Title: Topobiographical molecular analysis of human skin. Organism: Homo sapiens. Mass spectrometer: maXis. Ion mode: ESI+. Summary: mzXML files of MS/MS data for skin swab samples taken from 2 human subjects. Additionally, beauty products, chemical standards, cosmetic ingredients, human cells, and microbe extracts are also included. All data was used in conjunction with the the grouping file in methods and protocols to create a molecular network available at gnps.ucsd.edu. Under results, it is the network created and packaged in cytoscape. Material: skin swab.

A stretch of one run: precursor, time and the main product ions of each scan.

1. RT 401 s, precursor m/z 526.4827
  117.089=3
  125.134=3
  133.086=20
  134.088=4
  155.098=2
  177.112=15
  183.208=3
  221.138=5
  239.146=4
  243.150=5
  265.166=4
  271.263=8
  283.171=3
  287.175=2
  290.094=3
  297.238=3
  315.287=7
  316.292=4
  327.200=46
  328.206=8
  329.214=4
  377.315=2
  421.350=4
  465.385=3
  503.299=3
  509.404=100
  510.408=30
  511.409=9

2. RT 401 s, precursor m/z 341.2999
  105.034=81
  106.036=15
  127.109=11
  133.089=11
  135.119=12
  145.011=13
  163.075=100
  164.081=23
  177.039=14
  177.166=12
  179.109=13
  186.130=11
  198.932=12
  209.153=13
  225.121=12
  243.216=11
  249.118=16
  298.251=11
  311.067=11
  312.169=12
  312.847=11
  318.056=11
  338.103=12
  339.114=14
  339.316=10

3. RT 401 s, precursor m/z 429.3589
  102.065=24
  124.083=28
  127.150=40
  133.086=100
  136.926=26
  144.077=41
  166.091=77
  177.110=47
  188.103=45
  199.127=41
  210.115=52
  219.130=25
  221.142=75
  240.152=27
  251.087=30
  271.151=27
  295.199=38
  299.244=24
  318.203=24
  318.696=34
  329.185=65
  329.686=25
  330.184=48
  333.198=24
  342.273=25
  406.124=24
  415.257=27
  420.279=39

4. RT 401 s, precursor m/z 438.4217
  99.118=4
  133.085=23
  134.089=6
  141.165=8
  151.093=6
  155.103=5
  159.125=4
  161.128=8
  177.110=22
  178.115=7
  181.041=5
  203.138=4
  221.137=5
  222.142=4
  239.149=81
  240.152=5
  243.144=8
  271.270=6
  300.125=4
  315.342=4
  377.330=4
  397.239=6
  406.308=4
  406.789=5
  419.334=6
  421.352=100
  422.357=29
  423.355=9

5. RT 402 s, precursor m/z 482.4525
  111.116=3
  113.132=4
  127.148=4
  133.085=22
  177.112=14
  183.209=5
  195.121=6
  221.137=9
  227.237=2
  239.146=6
  243.150=3
  265.165=3
  271.263=5
  283.175=76
  284.180=7
  285.179=2
  315.291=6
  377.323=3
  384.232=3
  384.739=2
  395.223=3
  400.319=3
  421.349=4
  463.366=2
  465.378=100
  466.380=28
  467.385=6
  468.387=2

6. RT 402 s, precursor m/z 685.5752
  125.134=20
  127.148=25
  133.087=100
  134.088=17
  177.113=93
  178.118=13
  183.208=27
  219.121=21
  221.136=31
  223.152=17
  228.236=13
  265.163=41
  266.165=21
  271.260=42
  309.190=59
  310.199=18
  315.290=52
  316.295=20
  327.196=19
  341.262=14
  353.214=24
  403.338=15
  415.257=19
  441.261=15
  491.393=14
  503.308=42
  530.657=14
  641.486=14

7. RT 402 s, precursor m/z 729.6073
  117.092=19
  133.086=64
  134.089=16
  161.123=27
  177.112=100
  183.211=59
  207.051=17
  221.139=46
  227.238=17
  239.149=16
  249.162=16
  263.159=40
  265.162=35
  266.173=19
  271.261=41
  293.187=16
  299.223=16
  307.172=18
  309.194=56
  315.290=73
  353.216=47
  397.247=21
  491.387=27
  495.302=19
  509.404=22
  547.332=74
  663.458=34
  686.517=18

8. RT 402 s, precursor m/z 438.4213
  80.986=3
  107.969=3
  113.131=5
  127.147=7
  133.085=16
  135.097=3
  151.098=7
  155.102=7
  163.029=3
  164.102=4
  177.112=7
  178.113=5
  183.209=4
  184.209=4
  195.123=6
  221.142=6
  239.148=70
  240.151=13
  243.149=5
  315.291=5
  335.203=3
  340.208=5
  377.276=3
  377.331=3
  406.248=3
  421.351=100
  422.354=18
  423.353=10

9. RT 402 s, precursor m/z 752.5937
  133.085=31
  161.120=20
  191.077=24
  216.960=22
  221.132=34
  250.132=21
  259.110=21
  272.265=20
  287.168=21
  293.221=21
  310.198=20
  317.303=23
  353.259=21
  365.125=21
  487.351=22
  529.316=24
  533.151=21
  585.378=22
  596.684=25
  604.404=20
  609.949=32
  673.417=27
  676.424=22
  732.537=34
  748.560=100
  749.573=64
  750.454=28
  750.577=49

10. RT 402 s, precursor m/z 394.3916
  107.068=4
  117.066=4
  123.119=4
  124.080=4
  127.150=4
  133.087=12
  139.093=4
  141.160=5
  151.096=5
  175.103=5
  176.968=4
  177.111=12
  178.115=5
  194.946=5
  195.123=100
  196.129=14
  197.124=5
  199.137=4
  209.006=4
  261.163=5
  271.254=4
  287.836=5
  315.283=8
  373.220=6
  377.326=74
  378.327=26
  379.326=6
  392.280=7

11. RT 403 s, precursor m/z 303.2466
  89.024=8
  90.030=3
  103.039=4
  110.099=4
  117.020=6
  135.078=5
  145.086=100
  146.088=11
  147.106=4
  159.100=4
  159.142=3
  169.142=4
  173.080=4
  174.081=4
  183.209=4
  189.161=4
  191.097=4
  201.149=14
  202.148=7
  219.996=3
  233.072=3
  247.159=3
  263.147=4
  266.051=3
  267.161=3
  285.130=3
  295.165=4
  301.135=4

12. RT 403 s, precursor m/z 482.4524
  113.133=3
  131.074=3
  133.086=29
  155.102=4
  177.113=31
  178.113=3
  183.213=3
  195.122=6
  199.127=3
  221.140=5
  222.138=3
  227.237=3
  239.151=8
  243.148=3
  265.163=5
  271.262=9
  283.174=86
  284.178=7
  285.183=2
  315.293=4
  316.287=3
  353.208=3
  384.235=4
  384.736=4
  450.292=3
  465.378=100
  466.380=29
  467.381=4

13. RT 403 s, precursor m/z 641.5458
  127.149=7
  133.085=36
  134.091=7
  175.096=10
  177.111=42
  179.125=6
  183.209=11
  221.138=20
  227.236=9
  265.163=17
  271.263=18
  283.176=8
  309.188=9
  315.291=16
  316.292=10
  325.199=100
  326.205=16
  327.196=8
  337.105=95
  337.205=6
  338.108=30
  339.116=9
  341.171=15
  342.173=6
  377.324=7
  442.276=7
  459.279=44
  460.281=13

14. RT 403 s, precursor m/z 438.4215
  113.132=3
  133.086=33
  146.097=3
  173.143=4
  177.111=13
  178.111=3
  183.210=7
  184.215=3
  199.125=7
  220.086=3
  221.139=11
  227.234=4
  239.148=86
  240.152=17
  271.258=4
  272.263=4
  276.170=3
  283.176=6
  315.287=5
  340.213=5
  343.698=3
  399.206=3
  405.123=3
  406.252=4
  406.768=4
  421.352=100
  422.355=20
  423.357=8

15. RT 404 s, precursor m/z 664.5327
  107.085=4
  121.102=4
  134.088=4
  157.037=4
  163.073=5
  173.140=4
  187.110=4
  243.129=4
  271.153=4
  303.219=8
  309.214=4
  310.184=4
  313.283=4
  325.199=48
  326.201=7
  337.109=7
  365.135=100
  365.224=5
  366.138=17
  498.315=4
  508.845=4
  615.367=4
  621.528=4
  644.491=6
  660.518=6
  660.636=4
  661.522=10
  662.528=4

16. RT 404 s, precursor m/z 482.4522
  111.114=2
  113.131=3
  115.142=2
  133.085=22
  177.112=14
  183.211=5
  199.127=2
  221.139=6
  227.086=2
  227.235=3
  229.073=2
  239.151=2
  243.161=2
  271.264=3
  272.266=3
  283.175=79
  284.136=2
  284.180=14
  285.182=2
  309.190=2
  315.289=6
  316.294=2
  362.215=2
  465.377=100
  466.383=26
  467.381=5
  468.388=2
  472.303=2

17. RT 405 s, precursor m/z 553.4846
  127.146=9
  133.085=100
  134.089=7
  161.118=5
  175.093=8
  177.112=59
  178.118=6
  183.209=19
  221.142=15
  222.144=7
  227.234=12
  239.144=6
  265.163=13
  271.266=19
  283.175=13
  283.206=5
  309.192=10
  315.290=11
  316.294=8
  318.709=5
  327.203=15
  328.205=7
  371.226=79
  371.314=7
  372.228=17
  384.681=5
  465.388=12
  509.408=7

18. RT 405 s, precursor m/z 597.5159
  111.116=15
  113.132=16
  117.089=16
  127.148=14
  133.086=72
  144.073=9
  167.142=10
  175.099=13
  177.110=73
  183.210=25
  188.104=9
  221.136=37
  227.231=15
  265.167=20
  271.260=27
  277.096=12
  296.958=10
  309.191=20
  315.285=51
  327.204=30
  353.208=11
  371.231=27
  397.244=12
  401.167=9
  415.255=100
  416.257=26
  509.417=12
  554.434=9

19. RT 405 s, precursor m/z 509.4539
  106.075=6
  127.149=17
  131.074=9
  133.086=60
  134.093=6
  141.165=9
  150.199=6
  177.112=46
  178.122=6
  183.209=9
  221.139=23
  222.154=6
  227.181=7
  227.239=13
  228.250=6
  248.879=6
  265.165=18
  271.259=13
  273.273=6
  283.172=19
  284.182=6
  315.289=17
  327.201=100
  328.205=26
  329.206=8
  363.205=6
  445.359=7
  469.174=11

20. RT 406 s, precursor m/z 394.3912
  75.011=2
  107.068=4
  113.133=3
  127.152=5
  133.085=14
  134.092=3
  141.886=2
  151.098=5
  155.084=3
  160.157=3
  177.113=13
  177.951=2
  183.212=6
  195.123=100
  196.125=10
  197.123=3
  221.133=2
  227.239=2
  230.146=2
  244.078=2
  285.180=2
  303.116=2
  308.121=2
  332.199=2
  353.270=2
  377.326=55
  378.328=18
  379.332=3

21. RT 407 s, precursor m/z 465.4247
  105.074=6
  113.129=7
  133.086=70
  134.091=5
  139.157=5
  141.161=12
  142.163=5
  145.013=5
  151.097=5
  177.112=38
  183.208=10
  195.120=13
  196.118=5
  207.131=5
  207.918=5
  221.137=11
  239.147=9
  271.259=13
  282.848=5
  283.176=100
  284.180=10
  333.178=5
  339.157=6
  373.190=6
  387.216=5
  387.275=6
  421.349=5
  451.352=5

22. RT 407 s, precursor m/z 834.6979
  113.057=12
  117.092=12
  127.147=12
  133.088=15
  134.095=11
  175.096=12
  177.112=18
  183.212=28
  219.118=11
  229.076=11
  255.132=11
  265.167=20
  271.255=14
  291.138=11
  316.286=11
  337.106=13
  347.212=12
  415.250=13
  503.281=14
  554.910=12
  593.217=12
  597.476=13
  606.722=11
  670.346=11
  675.974=12
  748.478=11
  817.577=100
  818.590=33

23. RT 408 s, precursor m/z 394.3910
  107.071=2
  113.132=2
  125.132=2
  127.150=2
  133.085=11
  134.090=3
  141.069=1
  151.090=2
  161.130=1
  177.113=5
  178.114=2
  183.210=3
  194.820=1
  195.123=100
  196.126=8
  197.121=1
  233.066=1
  243.150=1
  271.262=2
  296.204=1
  376.882=1
  377.326=53
  378.328=13
  379.328=2

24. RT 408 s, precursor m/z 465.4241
  111.121=6
  127.149=27
  133.087=53
  135.094=6
  177.111=29
  183.210=13
  184.218=5
  187.045=5
  189.104=5
  193.106=5
  195.123=5
  198.175=5
  201.919=5
  239.154=8
  271.262=13
  283.174=100
  284.179=18
  301.173=5
  315.288=10
  380.364=5
  399.334=5
  417.334=8
  421.356=6
  445.195=6
  450.363=5
  463.200=5
  463.294=6
  463.339=5

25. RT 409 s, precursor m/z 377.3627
  89.065=3
  91.052=4
  107.068=6
  111.119=7
  127.145=8
  133.087=36
  134.087=10
  135.096=5
  141.165=4
  144.073=4
  151.094=12
  163.117=4
  177.113=22
  183.209=6
  184.211=4
  195.123=100
  196.125=10
  197.128=4
  207.993=3
  227.234=3
  252.165=4
  254.196=6
  271.265=4
  272.263=5
  297.141=3
  298.137=3
  333.309=3
  343.211=4

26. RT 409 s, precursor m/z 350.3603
  90.064=2
  107.068=3
  113.133=3
  127.149=6
  133.084=8
  141.162=2
  149.095=2
  151.096=100
  152.099=11
  167.044=3
  173.127=2
  183.211=2
  184.217=3
  197.999=2
  199.153=3
  203.183=3
  208.145=2
  225.181=2
  230.141=3
  232.144=3
  259.207=2
  271.261=2
  293.177=3
  295.196=2
  315.155=2
  328.693=3
  333.300=26
  334.304=7

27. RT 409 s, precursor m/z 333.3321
  95.091=7
  95.970=7
  105.034=41
  106.039=15
  107.072=10
  119.086=8
  133.084=25
  135.115=6
  149.060=100
  150.064=19
  151.068=6
  151.095=77
  152.097=8
  179.000=10
  226.065=8
  259.201=6
  262.157=6
  295.141=7
  296.273=8
  302.171=6
  304.675=9
  314.284=8
  317.280=6
  319.302=5
  331.236=7

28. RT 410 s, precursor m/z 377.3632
  105.039=5
  111.116=10
  113.131=8
  114.135=7
  127.149=6
  133.086=40
  141.125=6
  141.165=4
  151.098=14
  177.112=12
  183.210=6
  195.122=100
  196.128=10
  221.183=5
  227.243=5
  228.247=5
  230.155=6
  233.072=5
  249.152=7
  250.085=7
  281.241=10
  295.021=6
  309.157=7
  312.144=5
  324.242=5
  343.267=5
  361.275=5
  375.178=5

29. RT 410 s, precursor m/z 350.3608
  107.017=3
  107.074=2
  113.131=6
  114.135=4
  127.143=3
  128.944=3
  133.085=17
  141.165=4
  150.833=4
  151.070=4
  151.096=100
  152.097=6
  169.091=3
  183.214=6
  193.119=3
  207.211=3
  228.205=3
  234.105=5
  271.270=4
  297.064=4
  333.299=39
  334.302=6
  335.305=3
  341.093=3

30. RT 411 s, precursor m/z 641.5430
  127.150=21
  133.085=96
  134.093=15
  161.114=14
  175.094=20
  177.112=100
  183.211=35
  221.140=45
  227.239=16
  265.162=30
  271.262=25
  280.116=14
  309.186=29
  311.203=13
  315.288=38
  316.291=17
  325.199=26
  337.106=16
  338.103=23
  353.216=26
  354.218=17
  365.139=20
  415.249=13
  459.279=59
  460.278=16
  461.286=22
  553.440=15
  597.449=16

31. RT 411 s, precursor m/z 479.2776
  109.102=4
  127.149=5
  133.087=16
  134.090=5
  168.874=4
  177.111=11
  183.207=16
  193.130=5
  195.126=7
  221.143=9
  227.241=4
  265.163=5
  267.255=5
  279.140=4
  283.175=78
  284.177=7
  297.102=5
  335.235=5
  345.255=4
  378.331=4
  380.322=4
  397.133=4
  399.306=28
  400.311=10
  416.280=5
  462.327=4
  465.377=100
  466.377=15

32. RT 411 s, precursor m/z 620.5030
  123.006=40
  124.080=37
  150.058=42
  155.102=34
  170.093=37
  186.100=35
  186.127=42
  210.115=42
  223.154=34
  253.119=37
  273.037=32
  280.855=32
  287.145=35
  311.200=38
  318.198=34
  330.227=38
  331.167=38
  337.104=40
  359.245=34
  365.141=38
  366.133=32
  445.393=32
  469.301=32
  488.836=37
  517.348=35
  548.354=46
  617.421=37
  617.493=100

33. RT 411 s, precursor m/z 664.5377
  103.074=50
  109.009=39
  163.072=59
  301.916=41
  325.196=57
  337.104=98
  339.040=41
  339.109=39
  348.210=39
  365.136=100
  366.147=33
  367.759=39
  409.203=37
  415.323=35
  471.271=37
  498.653=50
  627.317=37
  643.488=39
  644.491=26
  660.519=89
  661.412=24
  661.456=33
  661.513=83
  662.538=32
  662.922=37

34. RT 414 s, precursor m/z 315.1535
  91.059=9
  105.034=28
  135.122=6
  149.060=100
  150.062=19
  151.063=8
  157.132=6
  225.219=6
  227.086=7
  227.236=6
  236.047=7
  248.908=8
  249.225=7
  251.207=6
  257.226=6
  265.134=8
  279.135=7
  279.172=8
  289.133=6
  295.196=6
  298.196=7
  315.155=7

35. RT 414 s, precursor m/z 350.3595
  107.071=2
  113.130=4
  116.072=2
  118.934=2
  127.142=2
  133.085=13
  141.166=2
  142.166=2
  142.940=2
  151.096=100
  152.100=7
  153.099=4
  163.069=2
  177.124=3
  183.211=4
  191.185=2
  197.122=2
  213.163=2
  265.147=2
  285.176=4
  303.183=1
  303.233=2
  311.267=2
  315.279=2
  331.171=2
  333.300=10
  334.302=3
  348.259=2

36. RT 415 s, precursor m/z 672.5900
  95.084=29
  115.112=28
  119.088=29
  133.086=28
  163.077=33
  173.151=100
  177.084=42
  231.190=78
  233.069=29
  233.177=47
  266.953=36
  289.195=38
  289.235=51
  290.236=29
  297.956=31
  337.103=92
  343.149=32
  372.261=31
  383.181=56
  425.327=31
  473.265=32
  534.815=32
  543.244=29
  560.847=33
  641.449=29
  655.496=71
  656.511=35
  670.437=40

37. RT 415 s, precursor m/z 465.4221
  105.072=6
  113.132=7
  127.148=8
  133.086=33
  134.091=7
  144.088=7
  177.110=25
  181.199=8
  183.207=9
  184.219=8
  195.125=7
  195.970=6
  211.070=7
  214.169=7
  221.141=7
  226.107=7
  227.158=6
  227.232=8
  239.149=7
  283.174=100
  284.178=50
  289.268=7
  316.116=7
  350.186=7
  421.371=6
  429.356=7
  431.316=6
  463.326=14

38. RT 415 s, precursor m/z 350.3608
  107.068=7
  119.086=9
  127.146=7
  133.087=23
  134.091=4
  151.034=4
  151.097=100
  151.888=4
  152.098=16
  153.088=4
  153.106=4
  156.955=4
  157.090=4
  183.210=7
  184.217=4
  189.164=4
  195.142=4
  217.194=4
  239.183=4
  257.229=4
  265.160=5
  267.165=6
  297.252=5
  325.177=4
  332.210=5
  333.300=25
  334.303=9
  341.692=4

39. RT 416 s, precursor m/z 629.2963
  96.089=50
  99.116=52
  119.086=50
  147.120=52
  159.105=68
  163.077=60
  197.119=52
  225.184=55
  245.098=55
  250.085=68
  251.064=52
  283.159=65
  301.211=52
  337.101=85
  338.103=100
  365.152=68
  368.228=52
  409.119=90
  428.358=55
  429.198=52
  446.376=52
  449.354=62
  457.262=58
  463.333=52
  479.264=55
  571.354=60
  626.515=58
  627.103=52

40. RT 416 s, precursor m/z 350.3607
  99.120=2
  104.856=2
  107.069=3
  131.114=2
  133.086=13
  141.167=4
  150.877=2
  151.012=2
  151.036=2
  151.097=100
  152.100=13
  159.120=2
  163.145=2
  167.116=2
  174.086=2
  203.121=2
  205.201=2
  217.039=2
  227.232=2
  271.263=3
  272.117=2
  314.263=2
  331.264=4
  332.262=4
  333.299=19
  334.306=4
  335.294=3
  347.728=2

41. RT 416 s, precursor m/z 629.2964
  102.067=42
  105.033=55
  132.983=38
  145.096=65
  163.073=36
  164.077=60
  227.128=62
  232.138=35
  255.221=38
  256.968=44
  257.175=35
  261.114=100
  302.164=35
  333.298=42
  337.105=62
  338.108=96
  365.144=42
  397.289=38
  427.351=38
  428.336=36
  453.367=36
  492.231=44
  493.750=40
  505.858=36
  545.279=62
  569.407=36
  584.306=42
  624.049=36

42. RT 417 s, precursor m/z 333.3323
  105.033=20
  107.072=4
  133.088=12
  134.088=4
  149.060=100
  150.065=24
  151.061=4
  151.097=17
  156.010=5
  159.077=4
  173.125=5
  174.120=4
  184.219=5
  193.122=4
  202.049=4
  203.079=4
  217.200=4
  219.171=4
  237.164=5
  241.124=5
  250.985=4
  251.203=5
  253.021=4
  273.224=4
  292.201=6
  300.677=5
  314.278=4
  326.997=4

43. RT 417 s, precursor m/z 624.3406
  104.915=9
  105.035=34
  108.073=7
  112.088=7
  146.090=8
  149.071=8
  163.075=100
  164.081=13
  177.113=8
  178.142=8
  221.122=15
  255.227=13
  311.257=15
  324.210=8
  333.309=7
  337.105=26
  338.099=17
  369.137=18
  369.190=9
  374.201=9
  427.174=13
  427.356=15
  445.371=10
  446.384=8
  526.807=7
  620.438=18
  621.454=8
  622.463=11

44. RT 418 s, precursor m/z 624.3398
  99.042=7
  105.033=31
  109.063=6
  149.020=7
  162.864=7
  163.075=100
  164.078=22
  165.082=6
  199.154=7
  221.113=15
  231.167=6
  249.171=6
  250.044=8
  283.186=7
  320.177=6
  337.107=19
  338.110=9
  341.255=6
  351.177=6
  369.128=18
  417.319=10
  427.380=7
  529.297=6
  561.369=7
  589.460=6
  589.692=7
  621.450=16
  621.504=7

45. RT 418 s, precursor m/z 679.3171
  87.076=7
  107.085=5
  137.056=5
  149.059=5
  151.039=5
  185.130=5
  207.051=5
  260.958=4
  301.228=5
  337.103=75
  338.114=16
  338.963=4
  339.128=4
  340.132=5
  348.076=4
  359.237=5
  364.305=5
  365.134=100
  366.140=25
  367.142=5
  453.253=4
  560.296=4
  587.892=5
  640.880=5
  656.401=5
  675.343=4
  677.351=8
  677.480=18

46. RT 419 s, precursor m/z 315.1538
  104.915=8
  105.034=41
  106.038=9
  123.116=7
  131.087=6
  149.060=100
  150.062=15
  151.063=6
  205.195=5
  212.209=6
  214.163=6
  219.218=5
  223.127=6
  227.104=6
  251.212=7
  257.236=6
  267.164=6
  269.222=7
  278.276=6
  285.177=10
  304.186=6

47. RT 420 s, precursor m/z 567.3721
  134.093=4
  174.002=4
  177.115=6
  187.010=5
  211.205=4
  218.133=4
  221.132=5
  252.077=4
  263.192=4
  282.126=7
  301.194=4
  306.093=5
  311.207=4
  317.298=4
  327.746=4
  365.131=4
  371.233=7
  474.800=6
  483.400=4
  487.359=100
  488.365=39
  489.371=9
  490.384=4
  527.280=4
  535.813=5
  553.430=40
  554.431=6
  565.353=7

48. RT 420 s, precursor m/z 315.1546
  96.995=5
  105.033=30
  106.033=10
  113.895=6
  137.056=5
  139.075=5
  149.059=100
  150.060=7
  173.140=4
  204.083=5
  230.231=5
  232.223=5
  251.200=3
  273.182=5
  285.167=4
  303.177=3
  310.212=6
  313.210=6

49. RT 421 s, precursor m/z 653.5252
  102.068=2
  131.085=2
  151.115=2
  166.095=3
  177.111=3
  221.145=2
  237.124=2
  239.146=2
  335.214=2
  337.105=100
  338.108=22
  339.109=10
  347.172=2
  355.289=2
  365.138=6
  399.212=2
  421.273=2
  476.721=2
  531.381=4
  560.847=2
  570.452=2
  575.415=4
  644.956=4
  645.448=3
  647.434=3
  650.421=3
  651.417=3
  651.879=2

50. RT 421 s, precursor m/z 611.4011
  105.034=14
  109.102=8
  133.008=7
  147.120=7
  163.072=16
  164.077=15
  164.992=7
  165.086=7
  167.116=9
  178.118=8
  186.116=9
  247.179=7
  260.053=7
  267.153=9
  275.721=7
  446.373=9
  476.921=7
  486.816=8
  505.295=8
  528.444=14
  531.277=7
  531.386=100
  531.482=13
  532.391=27
  590.300=7
  597.474=12
  609.428=7
  609.464=8

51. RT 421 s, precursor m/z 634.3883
  155.100=30
  177.114=47
  189.161=30
  199.125=37
  239.087=77
  243.151=30
  263.143=29
  285.269=63
  287.140=30
  287.182=31
  298.141=30
  330.740=35
  331.247=33
  335.192=40
  338.119=30
  385.266=30
  423.140=30
  513.377=100
  514.384=36
  553.373=33
  599.116=31
  625.312=35
  625.409=37
  630.923=35
  631.236=52
  631.434=88
  631.944=41
  632.414=49
